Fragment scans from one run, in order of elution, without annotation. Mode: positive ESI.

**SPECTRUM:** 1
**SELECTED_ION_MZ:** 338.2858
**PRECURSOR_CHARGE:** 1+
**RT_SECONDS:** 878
No.,Mass,rel_int
1,95.0837,125
2,128.0491,155
3,149.1415,104
4,212.1617,173
5,240.2631,174
6,256.2915,299
7,278.1432,110
8,282.3257,117
9,303.2484,999
10,320.2268,479

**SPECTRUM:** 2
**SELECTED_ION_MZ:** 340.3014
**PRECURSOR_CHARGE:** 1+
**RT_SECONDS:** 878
No.,Mass,rel_int
1,339.2894,247
2,339.3428,34
3,340.2093,61
4,340.3012,999
5,340.3331,7
6,340.3531,37
7,340.3778,6
8,340.3990,6

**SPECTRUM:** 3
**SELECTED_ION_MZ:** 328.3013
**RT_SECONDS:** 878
No.,Mass,rel_int
1,327.2897,226
2,327.3462,71
3,327.3826,10
4,328.0845,6
5,328.1187,7
6,328.1771,23
7,328.2075,105
8,328.3010,999
9,328.3574,10
10,328.3772,6

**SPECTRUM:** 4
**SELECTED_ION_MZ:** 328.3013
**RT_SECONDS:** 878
No.,Mass,rel_int
1,173.2056,125
2,229.1701,126
3,240.2455,119
4,251.1417,152
5,254.2332,146
6,268.2574,120
7,283.2679,144
8,286.2892,392
9,310.1620,999
10,311.3407,491

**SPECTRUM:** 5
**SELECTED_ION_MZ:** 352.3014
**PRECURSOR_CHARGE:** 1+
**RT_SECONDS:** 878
No.,Mass,rel_int
1,351.2893,253
2,352.2165,52
3,352.2691,13
4,352.3015,999
5,352.3646,19

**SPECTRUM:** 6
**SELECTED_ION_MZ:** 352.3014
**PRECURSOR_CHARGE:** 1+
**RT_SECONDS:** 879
No.,Mass,rel_int
1,123.0993,87
2,173.2255,89
3,222.2344,190
4,270.3409,130
5,292.2763,99
6,294.2428,92
7,305.3640,88
8,334.2492,999
9,335.2717,120
10,352.3055,118

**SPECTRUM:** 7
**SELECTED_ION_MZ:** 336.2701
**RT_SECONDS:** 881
No.,Mass,rel_int
1,137.0737,179
2,210.1142,133
3,222.1399,163
4,238.2585,186
5,266.1298,129
6,276.3218,144
7,278.2603,133
8,294.2445,134
9,318.2533,999
10,319.3248,408

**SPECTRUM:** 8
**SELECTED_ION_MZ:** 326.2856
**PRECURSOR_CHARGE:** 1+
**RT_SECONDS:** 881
No.,Mass,rel_int
1,325.2736,72
2,326.1112,9
3,326.1941,42
4,326.2861,999
5,326.3416,377
6,326.3778,40

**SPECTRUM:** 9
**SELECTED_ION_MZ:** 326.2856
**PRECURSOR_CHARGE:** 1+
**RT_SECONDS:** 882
No.,Mass,rel_int
1,183.1306,93
2,196.0744,130
3,226.7632,88
4,238.1933,103
5,252.1832,106
6,256.2098,112
7,266.1021,325
8,290.2888,124
9,308.1707,999
10,309.1691,284

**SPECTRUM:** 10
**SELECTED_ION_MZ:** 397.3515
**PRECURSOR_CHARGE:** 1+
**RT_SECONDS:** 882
No.,Mass,rel_int
1,95.0916,110
2,111.1169,133
3,123.0681,121
4,125.1379,125
5,185.1608,133
6,271.1627,244
7,315.2614,212
8,331.2207,219
9,347.3774,160
10,379.2853,999

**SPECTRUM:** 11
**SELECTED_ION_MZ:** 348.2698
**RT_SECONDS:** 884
No.,Mass,rel_int
1,264.1760,6
2,348.2700,999

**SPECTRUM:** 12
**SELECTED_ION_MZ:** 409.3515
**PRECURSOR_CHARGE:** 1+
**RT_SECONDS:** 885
No.,Mass,rel_int
1,109.0733,125
2,123.1561,128
3,137.0981,70
4,148.9844,74
5,343.2980,131
6,349.2526,110
7,359.3656,239
8,373.2123,111
9,390.3683,107
10,391.3110,999

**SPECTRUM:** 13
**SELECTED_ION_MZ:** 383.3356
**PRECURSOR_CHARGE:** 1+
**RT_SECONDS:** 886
No.,Mass,rel_int
1,97.1201,156
2,109.1075,145
3,123.1332,148
4,125.1340,135
5,185.1499,123
6,245.1759,135
7,317.2137,270
8,327.2832,138
9,365.3273,999
10,383.3331,207

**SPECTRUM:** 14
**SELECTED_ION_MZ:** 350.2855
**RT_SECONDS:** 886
No.,Mass,rel_int
1,143.0892,5
2,171.1208,64
3,218.1583,10
4,350.2858,999

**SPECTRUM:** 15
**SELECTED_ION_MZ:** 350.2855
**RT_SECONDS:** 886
No.,Mass,rel_int
1,144.1335,81
2,171.0629,999
3,218.1175,779
4,279.2193,67
5,290.2318,99
6,293.1710,66
7,308.2360,110
8,331.3036,90
9,332.2724,566
10,333.2224,77

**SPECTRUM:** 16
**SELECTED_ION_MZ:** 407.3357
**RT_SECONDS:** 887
No.,Mass,rel_int
1,109.0748,101
2,123.1092,118
3,149.1721,113
4,163.0824,107
5,177.1469,109
6,349.2161,104
7,357.3293,413
8,371.3094,119
9,389.2275,999
10,390.3325,93

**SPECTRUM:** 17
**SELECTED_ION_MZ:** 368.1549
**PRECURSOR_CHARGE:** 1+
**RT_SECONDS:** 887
No.,Mass,rel_int
1,199.9666,999
2,285.2995,85

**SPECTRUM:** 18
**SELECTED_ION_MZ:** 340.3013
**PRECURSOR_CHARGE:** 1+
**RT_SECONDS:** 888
No.,Mass,rel_int
1,339.2898,210
2,339.3460,118
3,340.2100,50
4,340.3015,999
5,340.3541,30

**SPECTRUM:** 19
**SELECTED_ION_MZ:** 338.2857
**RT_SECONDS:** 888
No.,Mass,rel_int
1,109.0877,43
2,163.2090,66
3,240.2440,128
4,256.2541,98
5,268.3339,61
6,282.3137,57
7,302.3130,60
8,303.3390,524
9,320.2217,227
10,321.3250,999

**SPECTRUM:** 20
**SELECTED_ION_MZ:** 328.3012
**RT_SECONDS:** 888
No.,Mass,rel_int
1,216.1897,138
2,230.2736,124
3,244.2796,159
4,268.2545,395
5,270.2387,132
6,283.1124,377
7,293.1366,212
8,296.1276,118
9,310.1729,999
10,311.2171,194

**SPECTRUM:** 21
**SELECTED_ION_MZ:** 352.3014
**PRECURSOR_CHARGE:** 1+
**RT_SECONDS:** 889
No.,Mass,rel_int
1,351.2889,222
2,352.2171,46
3,352.2320,9
4,352.2601,10
5,352.2661,10
6,352.3012,999
7,352.3650,15

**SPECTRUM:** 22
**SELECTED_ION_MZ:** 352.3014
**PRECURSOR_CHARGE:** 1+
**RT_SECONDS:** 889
No.,Mass,rel_int
1,173.0882,151
2,222.1658,238
3,253.1958,115
4,270.3306,133
5,292.0966,235
6,294.1403,98
7,306.2035,130
8,316.2878,137
9,334.2367,999
10,335.2036,205

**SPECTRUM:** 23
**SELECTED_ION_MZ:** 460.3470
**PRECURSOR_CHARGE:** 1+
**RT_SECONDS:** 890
No.,Mass,rel_int
1,225.0474,396
2,364.2145,340
3,403.3213,193
4,404.2381,987
5,409.4327,115
6,410.3848,132
7,424.3029,117
8,441.6731,239
9,442.3868,999
10,443.3272,303

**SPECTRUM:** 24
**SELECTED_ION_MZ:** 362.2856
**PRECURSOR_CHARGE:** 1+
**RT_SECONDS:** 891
No.,Mass,rel_int
1,100.1124,6
2,362.2856,999

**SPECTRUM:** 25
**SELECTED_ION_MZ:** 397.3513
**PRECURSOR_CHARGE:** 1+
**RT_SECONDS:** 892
No.,Mass,rel_int
1,97.1259,95
2,111.0862,149
3,123.1606,100
4,137.0934,110
5,259.2796,94
6,271.0958,204
7,315.2675,105
8,331.2467,166
9,347.3537,187
10,379.3026,999

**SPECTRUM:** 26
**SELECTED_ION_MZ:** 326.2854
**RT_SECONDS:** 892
No.,Mass,rel_int
1,325.2733,86
2,326.1044,8
3,326.1942,48
4,326.2859,999
5,326.3422,179
6,326.3784,44

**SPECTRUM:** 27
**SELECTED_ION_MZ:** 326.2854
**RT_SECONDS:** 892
No.,Mass,rel_int
1,123.1264,250
2,209.1778,161
3,225.1916,150
4,238.1054,236
5,252.1750,181
6,266.2499,394
7,280.2739,210
8,281.1891,153
9,308.2308,999
10,309.2554,316

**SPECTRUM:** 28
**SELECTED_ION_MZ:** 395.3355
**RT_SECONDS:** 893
No.,Mass,rel_int
1,95.0991,208
2,111.0504,153
3,123.0609,170
4,151.0231,215
5,165.2089,146
6,179.1549,135
7,329.2151,282
8,345.3243,370
9,359.3831,174
10,377.2894,999

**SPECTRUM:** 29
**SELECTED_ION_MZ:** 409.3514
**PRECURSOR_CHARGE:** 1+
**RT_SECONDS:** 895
No.,Mass,rel_int
1,95.0367,93
2,109.1296,138
3,123.0771,143
4,165.1264,89
5,343.3033,107
6,358.3367,105
7,359.3450,302
8,373.2918,124
9,390.3353,139
10,391.3106,999

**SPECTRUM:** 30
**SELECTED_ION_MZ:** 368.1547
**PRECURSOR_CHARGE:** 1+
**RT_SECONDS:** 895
No.,Mass,rel_int
1,199.9669,999
2,284.2964,75
3,285.2998,286

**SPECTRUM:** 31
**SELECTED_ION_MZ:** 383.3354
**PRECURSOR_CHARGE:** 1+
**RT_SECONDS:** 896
No.,Mass,rel_int
1,95.1220,138
2,97.1160,140
3,109.0863,148
4,123.1278,92
5,125.0671,96
6,317.1648,203
7,323.2692,107
8,331.3399,110
9,333.3441,146
10,365.3300,999

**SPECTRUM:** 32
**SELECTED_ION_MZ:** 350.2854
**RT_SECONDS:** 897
No.,Mass,rel_int
1,171.1208,69
2,218.1585,10
3,350.2859,999

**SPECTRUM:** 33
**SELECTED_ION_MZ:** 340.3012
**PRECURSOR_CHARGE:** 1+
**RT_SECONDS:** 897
No.,Mass,rel_int
1,339.2899,175
2,339.3442,30
3,340.2095,41
4,340.3017,999
5,340.3537,27
6,340.4006,5

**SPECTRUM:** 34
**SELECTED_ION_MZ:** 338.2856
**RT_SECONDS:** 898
No.,Mass,rel_int
1,97.1014,6
2,256.2644,10
3,303.3051,12
4,321.3167,18
5,338.2857,999

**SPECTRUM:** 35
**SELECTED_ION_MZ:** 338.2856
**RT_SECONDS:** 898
No.,Mass,rel_int
1,111.0956,80
2,163.1982,68
3,240.2823,131
4,254.2876,79
5,256.2308,239
6,268.2612,79
7,282.2937,103
8,303.3002,685
9,320.2047,428
10,321.2953,999

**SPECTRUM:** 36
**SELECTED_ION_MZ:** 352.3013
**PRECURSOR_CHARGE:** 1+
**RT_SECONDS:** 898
No.,Mass,rel_int
1,351.2894,203
2,351.3467,6
3,352.2089,43
4,352.3017,999
5,352.3557,34
6,352.3791,7

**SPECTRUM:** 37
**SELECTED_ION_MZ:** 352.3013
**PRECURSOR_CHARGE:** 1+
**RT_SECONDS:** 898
No.,Mass,rel_int
1,164.1304,88
2,222.2195,132
3,226.1258,197
4,270.2533,133
5,292.2556,219
6,296.2303,93
7,316.3184,172
8,333.4114,241
9,334.2408,999
10,335.3279,201

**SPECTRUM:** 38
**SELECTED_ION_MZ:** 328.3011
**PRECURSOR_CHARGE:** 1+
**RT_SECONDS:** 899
No.,Mass,rel_int
1,156.0761,137
2,188.1109,151
3,229.1053,124
4,250.1967,202
5,253.1191,140
6,268.1397,185
7,270.7357,216
8,283.2143,161
9,310.1826,999
10,311.2445,414

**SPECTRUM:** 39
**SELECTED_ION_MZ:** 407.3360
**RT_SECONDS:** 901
No.,Mass,rel_int
1,109.1026,158
2,123.0936,150
3,137.1462,113
4,177.1211,116
5,191.0434,116
6,357.3510,593
7,371.2416,146
8,388.4699,166
9,389.3260,999
10,390.3545,115

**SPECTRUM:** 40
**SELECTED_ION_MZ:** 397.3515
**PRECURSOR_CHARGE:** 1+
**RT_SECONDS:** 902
No.,Mass,rel_int
1,95.0951,152
2,109.1164,152
3,111.1074,175
4,123.1192,127
5,125.0647,138
6,259.1430,121
7,271.2097,192
8,331.1519,173
9,347.3516,262
10,379.3131,999

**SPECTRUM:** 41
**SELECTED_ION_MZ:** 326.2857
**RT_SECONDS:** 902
No.,Mass,rel_int
1,193.1567,82
2,211.7981,85
3,265.1797,85
4,266.1728,129
5,268.2473,105
6,269.3079,99
7,270.2793,97
8,284.2128,116
9,308.1873,999
10,309.1618,107

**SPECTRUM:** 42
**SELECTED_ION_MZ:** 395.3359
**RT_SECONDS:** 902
No.,Mass,rel_int
1,95.0816,205
2,109.0963,275
3,123.1145,200
4,137.1669,191
5,151.1188,270
6,165.0164,221
7,329.2143,300
8,345.3504,405
9,359.3867,193
10,377.3325,999

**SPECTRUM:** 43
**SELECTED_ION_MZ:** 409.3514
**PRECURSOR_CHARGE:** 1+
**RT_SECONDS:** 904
No.,Mass,rel_int
1,95.0794,88
2,109.1004,141
3,123.0288,158
4,137.0409,88
5,217.1819,85
6,343.2900,86
7,359.4326,362
8,373.4097,86
9,390.3197,109
10,391.3270,999

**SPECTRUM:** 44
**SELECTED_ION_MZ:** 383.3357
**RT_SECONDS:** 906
No.,Mass,rel_int
1,95.0542,105
2,109.1124,97
3,111.0751,160
4,123.0327,130
5,125.0232,103
6,235.1953,104
7,317.2771,110
8,323.1973,137
9,327.1779,182
10,365.3146,999

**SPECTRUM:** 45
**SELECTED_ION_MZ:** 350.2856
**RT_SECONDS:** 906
No.,Mass,rel_int
1,171.1208,70
2,218.1580,9
3,350.2857,999

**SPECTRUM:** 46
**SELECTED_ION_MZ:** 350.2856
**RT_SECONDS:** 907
No.,Mass,rel_int
1,171.1049,999
2,218.1463,846
3,224.2600,121
4,265.3239,103
5,266.3118,109
6,280.2445,125
7,290.2720,94
8,292.2916,109
9,332.2497,899
10,333.2975,180

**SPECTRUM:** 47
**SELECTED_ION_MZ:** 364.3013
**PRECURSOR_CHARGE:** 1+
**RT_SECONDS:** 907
No.,Mass,rel_int
1,100.1125,7
2,282.2802,7
3,364.3019,999

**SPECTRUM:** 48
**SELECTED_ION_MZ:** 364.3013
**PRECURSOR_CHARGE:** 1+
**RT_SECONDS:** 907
No.,Mass,rel_int
1,123.0889,198
2,252.2555,205
3,265.2532,177
4,282.2450,243
5,304.1517,227
6,307.1791,184
7,328.3019,179
8,345.3691,407
9,346.2884,999
10,347.2577,260

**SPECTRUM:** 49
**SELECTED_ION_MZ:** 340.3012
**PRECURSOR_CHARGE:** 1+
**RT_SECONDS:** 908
No.,Mass,rel_int
1,339.2897,164
2,339.3442,18
3,340.2098,45
4,340.3015,999
5,340.3536,33

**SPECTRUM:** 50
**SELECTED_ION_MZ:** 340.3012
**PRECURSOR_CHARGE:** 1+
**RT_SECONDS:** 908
No.,Mass,rel_int
1,199.2277,89
2,242.2058,144
3,280.2328,193
4,283.2508,80
5,294.1732,109
6,298.2581,76
7,305.2406,79
8,308.2893,82
9,322.2141,999
10,323.3047,113

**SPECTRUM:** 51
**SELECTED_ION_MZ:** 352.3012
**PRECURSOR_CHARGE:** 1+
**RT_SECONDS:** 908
No.,Mass,rel_int
1,351.2889,180
2,352.2177,40
3,352.2322,7
4,352.2599,9
5,352.2677,9
6,352.3013,999
7,352.3644,19

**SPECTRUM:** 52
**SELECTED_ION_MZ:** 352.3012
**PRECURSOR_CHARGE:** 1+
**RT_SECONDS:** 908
No.,Mass,rel_int
1,121.0534,97
2,173.2117,99
3,222.1788,137
4,227.2697,122
5,267.3318,121
6,292.1252,103
7,316.2599,187
8,333.3484,137
9,334.2352,999
10,335.2114,262

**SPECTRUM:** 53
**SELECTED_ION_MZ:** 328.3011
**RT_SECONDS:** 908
No.,Mass,rel_int
1,327.2903,127
2,327.3463,199
3,327.3808,11
4,328.0835,9
5,328.1179,7
6,328.1769,11
7,328.2084,68
8,328.3010,999
9,328.3490,19

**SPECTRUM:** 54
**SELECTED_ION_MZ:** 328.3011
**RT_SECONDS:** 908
No.,Mass,rel_int
1,83.0772,79
2,86.0798,83
3,190.1826,99
4,258.2485,208
5,268.2010,239
6,282.2406,106
7,283.1938,202
8,294.2800,104
9,310.2428,999
10,311.2189,333

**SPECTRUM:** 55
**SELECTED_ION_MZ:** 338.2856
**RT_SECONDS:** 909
No.,Mass,rel_int
1,256.2646,11
2,303.3062,11
3,321.3170,16
4,338.2860,999

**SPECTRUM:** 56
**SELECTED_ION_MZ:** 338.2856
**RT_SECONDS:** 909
No.,Mass,rel_int
1,191.1810,56
2,212.1658,60
3,240.1712,76
4,254.2661,55
5,256.2858,220
6,302.2285,58
7,303.2551,478
8,319.6742,65
9,320.3448,279
10,321.2878,999

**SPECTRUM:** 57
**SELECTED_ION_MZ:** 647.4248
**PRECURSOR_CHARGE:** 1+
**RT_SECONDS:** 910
No.,Mass,rel_int
1,379.3225,98
2,423.1822,294
3,479.2153,999
4,480.2841,70
5,534.6265,99
6,535.3362,750
7,587.5182,57
8,591.3206,536
9,628.6508,120
10,629.5500,374

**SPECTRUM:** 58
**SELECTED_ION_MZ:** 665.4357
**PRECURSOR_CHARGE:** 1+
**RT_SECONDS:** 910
No.,Mass,rel_int
1,184.0020,45
2,553.3170,45
3,591.3715,150
4,608.1566,37
5,609.3514,401
6,647.4307,999

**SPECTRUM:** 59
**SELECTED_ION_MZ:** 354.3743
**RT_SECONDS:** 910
No.,Mass,rel_int
1,353.3054,210
2,353.3572,5
3,354.2273,51
4,354.3168,442
5,354.3745,999
6,354.4094,18
7,354.4289,17

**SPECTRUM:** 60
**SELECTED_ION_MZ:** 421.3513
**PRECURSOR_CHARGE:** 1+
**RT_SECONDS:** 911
No.,Mass,rel_int
1,123.0118,107
2,151.1571,70
3,163.0683,97
4,165.2065,69
5,177.1084,90
6,205.1136,71
7,361.3677,97
8,371.3892,310
9,403.2506,999
10,404.2869,67

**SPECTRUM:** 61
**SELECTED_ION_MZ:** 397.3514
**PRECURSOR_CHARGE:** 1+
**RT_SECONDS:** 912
No.,Mass,rel_int
1,97.0806,141
2,109.1193,133
3,111.1394,205
4,123.0682,112
5,125.1021,124
6,271.1429,140
7,331.2532,168
8,347.4166,244
9,378.6689,101
10,379.3179,999

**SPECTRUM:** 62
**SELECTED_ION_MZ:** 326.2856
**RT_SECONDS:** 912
No.,Mass,rel_int
1,325.2736,92
2,326.1039,9
3,326.1629,6
4,326.1936,54
5,326.2859,999
6,326.3425,147
7,326.3794,59

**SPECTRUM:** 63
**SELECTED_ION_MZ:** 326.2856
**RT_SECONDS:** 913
No.,Mass,rel_int
1,123.0971,135
2,137.1161,124
3,238.2255,93
4,241.2035,130
5,266.2251,205
6,268.2318,102
7,280.2925,129
8,290.2173,149
9,308.2253,999
10,309.2696,221

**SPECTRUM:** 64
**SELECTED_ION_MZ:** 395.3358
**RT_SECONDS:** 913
No.,Mass,rel_int
1,109.1192,192
2,123.0409,215
3,137.1131,109
4,151.1725,162
5,193.1144,148
6,329.1812,224
7,335.3475,110
8,345.3628,312
9,359.4131,100
10,377.2624,999

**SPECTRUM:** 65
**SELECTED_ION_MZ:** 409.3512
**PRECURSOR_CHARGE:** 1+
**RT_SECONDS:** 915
No.,Mass,rel_int
1,111.1471,94
2,123.1282,162
3,151.1819,96
4,163.0724,90
5,271.1633,120
6,343.1877,141
7,349.1341,127
8,359.3825,300
9,390.3849,120
10,391.3286,999

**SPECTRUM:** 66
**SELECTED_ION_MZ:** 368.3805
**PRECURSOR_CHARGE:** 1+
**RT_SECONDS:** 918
No.,Mass,rel_int
1,284.3846,163
2,285.5406,999
3,286.2956,54

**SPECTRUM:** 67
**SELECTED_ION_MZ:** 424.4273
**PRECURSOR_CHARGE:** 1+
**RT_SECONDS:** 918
No.,Mass,rel_int
1,225.2279,180
2,301.1230,446
3,364.3511,96
4,368.1138,187
5,374.2667,67
6,378.4212,86
7,388.3946,80
8,389.3214,62
9,406.3650,999
10,407.3770,172

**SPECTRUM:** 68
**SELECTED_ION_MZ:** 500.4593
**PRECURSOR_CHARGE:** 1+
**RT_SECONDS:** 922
No.,Mass,rel_int
1,298.2586,461
2,299.2639,999
3,300.2496,886
4,482.4402,569

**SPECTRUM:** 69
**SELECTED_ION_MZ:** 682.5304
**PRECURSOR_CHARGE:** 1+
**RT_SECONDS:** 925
No.,Mass,rel_int
1,184.0742,999
2,185.0777,278
3,186.0786,127

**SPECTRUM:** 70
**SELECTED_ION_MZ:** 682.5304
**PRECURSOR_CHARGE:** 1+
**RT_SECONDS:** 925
No.,Mass,rel_int
1,184.0257,999
2,185.0138,300
3,186.0157,105
4,626.2325,109
5,664.5611,30

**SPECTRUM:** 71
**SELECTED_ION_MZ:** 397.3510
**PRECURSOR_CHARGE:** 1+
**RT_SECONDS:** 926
No.,Mass,rel_int
1,95.0872,90
2,109.1302,89
3,111.0749,151
4,123.1198,103
5,125.0879,90
6,259.1530,76
7,271.1629,151
8,331.2605,81
9,378.4079,69
10,379.3310,999

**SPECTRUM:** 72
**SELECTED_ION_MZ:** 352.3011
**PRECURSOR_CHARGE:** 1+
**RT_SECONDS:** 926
No.,Mass,rel_int
1,351.2889,140
2,352.2191,32
3,352.2709,18
4,352.3015,999
5,352.3643,18

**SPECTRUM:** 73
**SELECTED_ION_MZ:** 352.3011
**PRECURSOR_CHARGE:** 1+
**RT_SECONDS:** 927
No.,Mass,rel_int
1,121.0963,164
2,222.1591,138
3,235.2913,101
4,278.2338,118
5,290.2727,103
6,292.2621,246
7,310.3750,106
8,333.3066,137
9,334.2501,999
10,335.3130,218

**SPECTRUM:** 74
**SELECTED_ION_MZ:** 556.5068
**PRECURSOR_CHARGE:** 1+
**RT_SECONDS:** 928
No.,Mass,rel_int
1,371.3378,74
2,389.3907,82
3,424.3658,90
4,496.4103,86
5,498.3275,999
6,520.4587,102
7,521.4199,88
8,537.8114,267
9,538.4691,595
10,539.3708,442

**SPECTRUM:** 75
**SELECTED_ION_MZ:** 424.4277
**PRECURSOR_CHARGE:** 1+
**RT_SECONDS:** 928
No.,Mass,rel_int
1,225.1320,157
2,301.2473,329
3,364.3911,88
4,366.1948,56
5,368.2373,57
6,369.1929,68
7,378.3263,67
8,388.4392,86
9,406.3264,999
10,407.3522,173

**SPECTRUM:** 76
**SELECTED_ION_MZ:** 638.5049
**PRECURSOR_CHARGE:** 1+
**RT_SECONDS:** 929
No.,Mass,rel_int
1,184.0744,999
2,185.0780,319
3,186.0789,176

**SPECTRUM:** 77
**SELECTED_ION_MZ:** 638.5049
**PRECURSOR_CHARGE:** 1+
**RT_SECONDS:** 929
No.,Mass,rel_int
1,184.0213,999
2,185.0347,374
3,186.0137,169
4,620.5056,62

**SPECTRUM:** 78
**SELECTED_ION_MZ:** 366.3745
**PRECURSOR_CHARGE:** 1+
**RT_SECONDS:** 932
No.,Mass,rel_int
1,284.2961,253
2,366.3745,999

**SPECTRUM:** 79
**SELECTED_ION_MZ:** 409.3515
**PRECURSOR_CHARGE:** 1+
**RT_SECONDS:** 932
No.,Mass,rel_int
1,95.0848,81
2,109.0863,123
3,137.0882,84
4,151.1738,94
5,271.1810,87
6,285.2990,82
7,343.2482,85
8,359.3555,338
9,390.3491,153
10,391.3237,999

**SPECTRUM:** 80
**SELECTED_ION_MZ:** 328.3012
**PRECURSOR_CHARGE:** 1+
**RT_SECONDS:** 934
No.,Mass,rel_int
1,180.0923,144
2,198.2470,132
3,254.2688,152
4,268.1494,167
5,283.1511,177
6,286.2469,193
7,292.2590,116
8,293.2353,144
9,310.1998,999
10,311.1951,380

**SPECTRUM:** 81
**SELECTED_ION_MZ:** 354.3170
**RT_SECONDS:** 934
No.,Mass,rel_int
1,353.2246,9
2,353.3056,348
3,353.3673,5
4,354.1907,7
5,354.2301,74
6,354.3157,999
7,354.3950,7
8,354.4169,6

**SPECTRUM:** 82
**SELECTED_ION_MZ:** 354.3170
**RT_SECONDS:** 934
No.,Mass,rel_int
1,109.0796,156
2,123.1445,131
3,151.1870,155
4,294.2882,256
5,296.1949,176
6,308.3230,139
7,318.3771,385
8,335.6642,192
9,336.2997,999
10,337.2773,194

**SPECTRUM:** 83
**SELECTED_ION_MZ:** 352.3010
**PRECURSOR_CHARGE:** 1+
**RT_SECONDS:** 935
No.,Mass,rel_int
1,351.2885,135
2,352.2206,33
3,352.2339,7
4,352.2663,14
5,352.3014,999
6,352.3654,13

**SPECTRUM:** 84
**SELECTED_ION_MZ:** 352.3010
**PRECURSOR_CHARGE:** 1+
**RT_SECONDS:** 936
No.,Mass,rel_int
1,121.1507,120
2,222.1411,302
3,226.1944,107
4,264.1339,80
5,278.1917,152
6,281.2661,86
7,292.2063,232
8,316.2174,95
9,334.2574,999
10,335.2338,214

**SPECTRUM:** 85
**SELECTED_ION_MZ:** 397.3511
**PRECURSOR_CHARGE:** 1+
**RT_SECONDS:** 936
No.,Mass,rel_int
1,95.0320,113
2,109.1092,107
3,111.0903,148
4,123.0819,119
5,125.0602,99
6,271.2119,137
7,331.2636,132
8,345.2882,72
9,347.4008,168
10,379.2740,999

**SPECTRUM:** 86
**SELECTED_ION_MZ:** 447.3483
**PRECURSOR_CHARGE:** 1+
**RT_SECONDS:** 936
No.,Mass,rel_int
1,430.3477,999

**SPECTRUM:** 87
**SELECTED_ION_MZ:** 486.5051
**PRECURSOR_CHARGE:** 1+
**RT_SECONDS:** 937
No.,Mass,rel_int
1,240.2355,78
2,340.2055,35
3,394.4672,999
4,467.3983,56
5,468.3828,178
6,469.2988,118

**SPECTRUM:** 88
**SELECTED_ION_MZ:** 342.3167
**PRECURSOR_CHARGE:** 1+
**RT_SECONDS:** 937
No.,Mass,rel_int
1,341.2096,12
2,341.3052,398
3,341.3560,10
4,342.1327,5
5,342.2243,115
6,342.3168,999
7,342.3496,6
8,342.3683,16
9,342.3908,10

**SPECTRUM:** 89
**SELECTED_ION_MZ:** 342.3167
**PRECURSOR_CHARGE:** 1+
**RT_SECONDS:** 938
No.,Mass,rel_int
1,254.2460,139
2,272.2727,253
3,282.2752,316
4,285.2220,206
5,297.3076,287
6,306.2421,337
7,307.2539,183
8,314.2659,208
9,324.1754,999
10,325.3106,383

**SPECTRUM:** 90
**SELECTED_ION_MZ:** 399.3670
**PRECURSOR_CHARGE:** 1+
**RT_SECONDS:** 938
No.,Mass,rel_int
1,101.0640,147
2,111.0330,206
3,129.0509,121
4,175.0429,164
5,241.0954,360
6,255.2486,115
7,269.0885,397
8,299.0535,120
9,333.1948,186
10,381.2525,999

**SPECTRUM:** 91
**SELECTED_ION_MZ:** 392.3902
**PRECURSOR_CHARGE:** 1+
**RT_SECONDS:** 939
No.,Mass,rel_int
1,100.0615,806
2,149.0715,199
3,224.1849,134
4,280.2077,190
5,293.2582,207
6,308.2217,167
7,310.2823,999
8,336.2704,246
9,374.2502,528
10,375.2692,167

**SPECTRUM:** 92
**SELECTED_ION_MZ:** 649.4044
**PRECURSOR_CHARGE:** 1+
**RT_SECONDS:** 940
No.,Mass,rel_int
1,537.2058,198
2,593.2665,999
3,593.9467,38
4,631.5361,69

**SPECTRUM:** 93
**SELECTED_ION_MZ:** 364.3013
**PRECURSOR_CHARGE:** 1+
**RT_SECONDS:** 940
No.,Mass,rel_int
1,363.2887,194
2,363.3779,6
3,364.2172,41
4,364.2621,20
5,364.3010,999
6,364.3577,112

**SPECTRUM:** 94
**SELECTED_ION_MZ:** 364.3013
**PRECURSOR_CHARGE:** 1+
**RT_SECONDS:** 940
No.,Mass,rel_int
1,100.1396,153
2,250.9916,155
3,265.2041,212
4,282.3150,185
5,306.1633,132
6,307.2632,215
7,322.2118,138
8,345.2332,253
9,346.2773,999
10,347.2969,142

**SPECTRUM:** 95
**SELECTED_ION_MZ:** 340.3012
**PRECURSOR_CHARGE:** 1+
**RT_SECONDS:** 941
No.,Mass,rel_int
1,339.2896,109
2,339.3477,9
3,340.2106,33
4,340.3012,999
5,340.3316,7
6,340.3543,68
7,340.3985,7

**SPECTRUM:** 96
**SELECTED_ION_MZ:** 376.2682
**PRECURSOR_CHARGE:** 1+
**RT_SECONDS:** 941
No.,Mass,rel_int
1,148.1684,112
2,264.1765,163
3,278.3101,160
4,294.2876,690
5,320.3219,105
6,331.3406,103
7,334.3267,103
8,348.2461,139
9,358.3168,999
10,359.2677,133

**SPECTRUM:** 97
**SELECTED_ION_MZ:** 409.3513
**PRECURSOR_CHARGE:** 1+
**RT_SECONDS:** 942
No.,Mass,rel_int
1,111.1475,89
2,123.1640,136
3,137.1208,91
4,343.3038,93
5,349.1841,130
6,359.4083,339
7,363.1972,79
8,373.2961,119
9,391.3094,999
10,409.3457,139

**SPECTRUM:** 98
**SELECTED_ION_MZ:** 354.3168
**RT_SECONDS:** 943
No.,Mass,rel_int
1,353.2245,8
2,353.3055,343
3,354.2315,73
4,354.3135,999

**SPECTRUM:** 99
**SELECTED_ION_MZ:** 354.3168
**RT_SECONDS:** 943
No.,Mass,rel_int
1,123.0996,139
2,137.1748,121
3,151.1483,117
4,269.2082,133
5,294.1714,303
6,296.1465,164
7,318.2987,299
8,335.2368,169
9,336.3151,999
10,337.1603,220

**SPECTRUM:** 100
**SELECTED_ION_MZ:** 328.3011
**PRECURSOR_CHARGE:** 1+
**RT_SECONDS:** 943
No.,Mass,rel_int
1,117.1066,156
2,157.1198,114
3,268.1800,211
4,283.1779,120
5,286.3565,199
6,292.2794,120
7,296.1471,116
8,298.9478,122
9,310.2375,999
10,311.2557,454

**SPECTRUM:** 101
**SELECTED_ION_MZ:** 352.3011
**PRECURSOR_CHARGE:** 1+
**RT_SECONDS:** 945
No.,Mass,rel_int
1,351.2886,121
2,352.1748,5
3,352.2206,32
4,352.2682,15
5,352.3014,999
6,352.3643,28

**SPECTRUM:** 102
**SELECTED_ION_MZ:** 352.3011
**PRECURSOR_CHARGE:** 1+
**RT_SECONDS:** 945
No.,Mass,rel_int
1,178.8658,163
2,222.0539,384
3,238.0929,184
4,256.2405,181
5,278.1953,160
6,292.2307,220
7,316.2726,202
8,333.3853,210
9,334.2317,999
10,335.3319,340

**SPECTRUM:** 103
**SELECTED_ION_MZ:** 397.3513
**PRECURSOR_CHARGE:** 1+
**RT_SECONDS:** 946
No.,Mass,rel_int
1,111.1341,155
2,123.1087,88
3,271.1376,268
4,273.0472,115
5,309.3471,90
6,331.1901,176
7,337.3309,83
8,347.3462,226
9,351.2711,78
10,379.3255,999

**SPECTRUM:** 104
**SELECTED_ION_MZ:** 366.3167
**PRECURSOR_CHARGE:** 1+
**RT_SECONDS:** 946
No.,Mass,rel_int
1,284.2962,103
2,366.3171,999

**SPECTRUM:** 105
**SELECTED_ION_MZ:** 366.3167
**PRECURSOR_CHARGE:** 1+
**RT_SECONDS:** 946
No.,Mass,rel_int
1,253.1750,45
2,284.2632,999
3,305.2766,47
4,306.2312,108
5,308.2135,41
6,320.3375,48
7,324.2967,50
8,330.3203,67
9,348.2538,410
10,349.3405,62

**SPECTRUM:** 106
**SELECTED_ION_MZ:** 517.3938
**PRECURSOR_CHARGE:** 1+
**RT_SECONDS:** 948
No.,Mass,rel_int
1,111.1311,188
2,221.0574,175
3,259.1024,440
4,273.1708,444
5,277.0948,305
6,291.1097,344
7,331.1698,984
8,345.1915,999
9,498.5833,178
10,499.3893,772

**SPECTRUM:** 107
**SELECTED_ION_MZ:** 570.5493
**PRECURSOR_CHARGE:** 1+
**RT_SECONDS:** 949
No.,Mass,rel_int
1,123.1154,72
2,135.1234,93
3,149.1010,71
4,225.1518,487
5,254.2624,215
6,272.2618,999
7,328.3199,122
8,496.4641,149
9,552.4528,140
10,553.4447,67

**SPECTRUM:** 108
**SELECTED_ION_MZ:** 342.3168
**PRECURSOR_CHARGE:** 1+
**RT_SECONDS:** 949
No.,Mass,rel_int
1,341.2159,8
2,341.3054,346
3,341.3616,209
4,342.0514,5
5,342.1302,6
6,342.1920,7
7,342.2239,103
8,342.2842,15
9,342.3169,999
10,342.3635,19

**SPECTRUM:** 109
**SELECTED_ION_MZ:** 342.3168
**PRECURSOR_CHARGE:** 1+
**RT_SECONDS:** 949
No.,Mass,rel_int
1,111.0863,134
2,156.1263,122
3,159.1316,157
4,228.1380,138
5,282.2757,421
6,297.2827,229
7,306.2829,183
8,307.2004,160
9,324.1653,999
10,325.2607,253

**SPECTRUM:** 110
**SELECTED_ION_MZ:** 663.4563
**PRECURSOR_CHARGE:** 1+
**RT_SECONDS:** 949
No.,Mass,rel_int
1,184.0741,999
2,185.0778,294
3,186.0788,127
4,439.2048,70
5,440.2087,111
6,495.2682,412
7,496.2715,979
8,551.3306,208
9,552.3347,955
10,608.3981,293

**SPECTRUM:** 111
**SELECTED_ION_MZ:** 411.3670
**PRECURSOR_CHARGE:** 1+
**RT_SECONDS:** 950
No.,Mass,rel_int
1,97.1072,97
2,109.1104,93
3,111.1065,108
4,123.1109,69
5,165.1614,70
6,329.2585,110
7,345.2675,94
8,361.3742,137
9,392.3373,127
10,393.3389,999

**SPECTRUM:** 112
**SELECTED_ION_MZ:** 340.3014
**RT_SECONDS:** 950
No.,Mass,rel_int
1,97.1014,5
2,256.2645,12
3,257.2677,26
4,340.3006,999

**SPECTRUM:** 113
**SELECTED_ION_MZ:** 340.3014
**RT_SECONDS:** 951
No.,Mass,rel_int
1,81.0487,122
2,97.0715,95
3,247.2734,111
4,248.2975,264
5,256.2928,343
6,257.2946,999
7,258.3081,197
8,266.2862,315
9,283.2812,90
10,322.3247,641

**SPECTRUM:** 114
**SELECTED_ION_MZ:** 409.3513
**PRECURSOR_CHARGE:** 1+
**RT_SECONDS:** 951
No.,Mass,rel_int
1,109.0877,103
2,123.0892,101
3,137.0574,100
4,151.1155,72
5,343.1841,94
6,357.4407,79
7,359.3109,295
8,373.2780,78
9,390.3626,108
10,391.2979,999

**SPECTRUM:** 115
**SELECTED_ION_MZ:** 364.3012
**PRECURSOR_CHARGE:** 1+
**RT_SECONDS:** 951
No.,Mass,rel_int
1,100.1125,6
2,364.3013,999

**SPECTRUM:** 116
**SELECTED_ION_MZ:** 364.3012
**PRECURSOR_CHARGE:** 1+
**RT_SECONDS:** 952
No.,Mass,rel_int
1,109.1352,89
2,123.0818,97
3,251.2140,86
4,265.2186,97
5,307.3109,81
6,308.1336,179
7,328.3356,140
8,345.3229,220
9,346.2978,999
10,347.3246,277

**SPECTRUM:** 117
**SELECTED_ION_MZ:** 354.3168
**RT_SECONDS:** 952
No.,Mass,rel_int
1,353.2224,10
2,353.3047,282
3,354.1912,6
4,354.2303,64
5,354.2795,11
6,354.3163,999

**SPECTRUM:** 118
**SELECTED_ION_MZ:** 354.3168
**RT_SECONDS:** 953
No.,Mass,rel_int
1,125.0919,149
2,191.2206,112
3,213.1454,142
4,266.0932,99
5,267.1267,114
6,294.2565,144
7,318.2930,303
8,335.3721,151
9,336.2311,999
10,337.1888,153

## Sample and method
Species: Homo sapiens
Instrument: LTQ Orbitrap Velos
Sample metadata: treatment: SARS-CoV-2 infection (USA-WA1/2020); strain: HEK293T-ACE2; material: cells; time: 24 h
Title: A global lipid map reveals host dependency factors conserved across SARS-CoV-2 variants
